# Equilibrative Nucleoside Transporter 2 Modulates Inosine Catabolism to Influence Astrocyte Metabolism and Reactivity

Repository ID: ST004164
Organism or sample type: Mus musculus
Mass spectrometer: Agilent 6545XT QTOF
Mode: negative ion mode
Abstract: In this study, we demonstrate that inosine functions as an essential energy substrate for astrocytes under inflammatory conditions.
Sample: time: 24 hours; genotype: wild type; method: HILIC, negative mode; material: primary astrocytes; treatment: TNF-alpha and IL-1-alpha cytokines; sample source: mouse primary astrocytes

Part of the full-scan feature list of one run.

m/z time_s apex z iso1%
221.0 677 2.5e2 - -
97.0 677 3.5e2 - -
334.0 677 3.3e2 - -
234.9 678 3.3e2 - -
478.4 679 3.5e2 - -
361.1 680 3.3e2 - -
62.0 681 3.6e2 - -
490.1 684 3.4e2 - -
474.9 684 3.3e2 - -
434.1 684 2.9e2 - -
167.0 685 3.1e2 - -
457.1 686 3.3e2 - -
199.0 686 2.9e2 - -
411.1 687 2.7e2 - -
395.1 687 3.3e2 - -
452.0 688 3.5e2 - -
475.1 688 2.9e2 - -
495.1 688 2.8e2 - -
97.0 688 2.6e2 - -
471.3 688 3.6e2 - -
391.1 688 3.0e2 - -
454.1 691 3.1e2 - -
608.6 692 3.3e2 - -
423.1 692 3.2e2 - -
304.0 693 3.4e2 - -
364.1 693 2.5e2 - -
475.1 694 3.5e2 - -
512.6 694 3.2e2 - -
495.1 695 3.5e2 - -
517.1 695 3.2e2 - -
623.4 695 2.7e2 - -
538.4 697 2.7e2 - -
425.6 697 3.3e2 - -
391.1 698 2.9e2 - -
440.8 699 2.5e2 - -
545.1 700 3.5e2 - -
474.7 700 2.8e2 - -
448.1 700 3.2e2 - -
550.8 701 3.4e2 - -
179.0 702 3.1e2 - -
282.7 702 3.1e2 - -
307.5 703 3.3e2 - -
462.5 703 3.3e2 - -
426.6 704 3.1e2 - -
416.6 706 2.4e2 - -
545.1 708 3.4e2 - -
616.7 709 2.4e2 - -
467.5 709 3.3e2 - -
460.1 710 3.4e2 - -
434.1 710 3.3e2 - -
456.3 710 3.3e2 - -
62.0 711 2.9e2 - -
445.0 711 3.1e2 - -
550.8 711 3.0e2 - -
471.6 712 3.2e2 - -
272.5 712 2.3e2 - -
396.1 715 3.0e2 - -
426.6 715 2.5e2 - -
451.8 716 3.4e2 - -
255.2 716 2.7e2 - -
445.1 718 3.2e2 - -
62.0 718 3.4e2 - -
490.1 720 3.2e2 - -
545.1 720 3.1e2 - -
233.0 721 2.7e2 - -
373.1 721 2.9e2 - -
361.1 722 3.4e2 - -
434.1 722 3.4e2 - -
623.1 722 3.2e2 - -
404.1 723 3.0e2 - -
347.1 723 3.3e2 - -
79.0 723 2.8e2 - -
456.2 727 3.2e2 - -
258.9 728 2.9e2 - -
347.1 728 2.6e2 - -
550.1 728 2.4e2 - -
623.1 729 3.5e2 - -
165.0 729 2.7e2 - -
469.4 732 3.5e2 - -
622.8 732 3.3e2 - -
78.9 735 3.3e2 - -
73.0 736 3.1e2 - -
99.0 738 2.4e2 - -
467.1 745 3.5e2 - -
78.0 747 3.0e2 - -
478.4 750 3.4e2 - -
78.0 751 3.5e2 - -
544.4 753 3.6e2 - -
608.1 755 3.4e2 - -
208.0 756 2.5e2 - -
157.0 758 2.6e2 - -
478.4 761 2.8e2 - -
489.4 762 3.2e2 - -
467.0 763 2.5e2 - -
477.4 765 3.3e2 - -
469.1 765 2.8e2 - -
265.1 768 3.0e2 - -
463.0 768 3.3e2 - -
283.3 769 3.0e2 - -
85.0 776 2.8e2 - -
69.0 783 3.3e2 - -
435.1 793 3.0e2 - -
484.1 795 3.4e2 - -
69.0 798 3.5e2 - -
283.3 801 2.8e2 - -
416.1 806 3.5e2 - -
477.7 811 3.3e2 - -
483.7 814 2.3e2 - -
416.1 821 2.7e2 - -
157.0 823 3.0e2 - -
283.3 825 3.4e2 - -
80.9 826 3.3e2 - -
78.9 826 3.0e2 - -
80.9 832 2.7e2 - -
78.9 836 3.5e2 - -
136.9 842 2.8e2 - -
283.3 844 2.7e2 - -
83.0 846 3.2e2 - -
69.0 855 3.3e2 - -
283.3 865 3.0e2 - -
69.0 868 3.5e2 - -
121.0 876 2.7e2 - -
121.0 887 2.9e2 - -
283.3 891 3.5e2 - -
69.0 897 3.4e2 - -
234.0 902 3.6e2 - -
121.0 904 3.4e2 - -
173.0 911 2.8e2 - -
283.3 929 2.5e2 - -
136.9 933 2.9e2 - -
69.0 934 3.3e2 - -
99.0 934 3.1e2 - -
283.3 934 2.7e2 - -
117.0 937 2.5e2 - -
80.9 939 2.8e2 - -
283.3 949 3.5e2 - -
99.0 952 3.4e2 - -
173.0 952 2.6e2 - -
136.9 955 2.7e2 - -
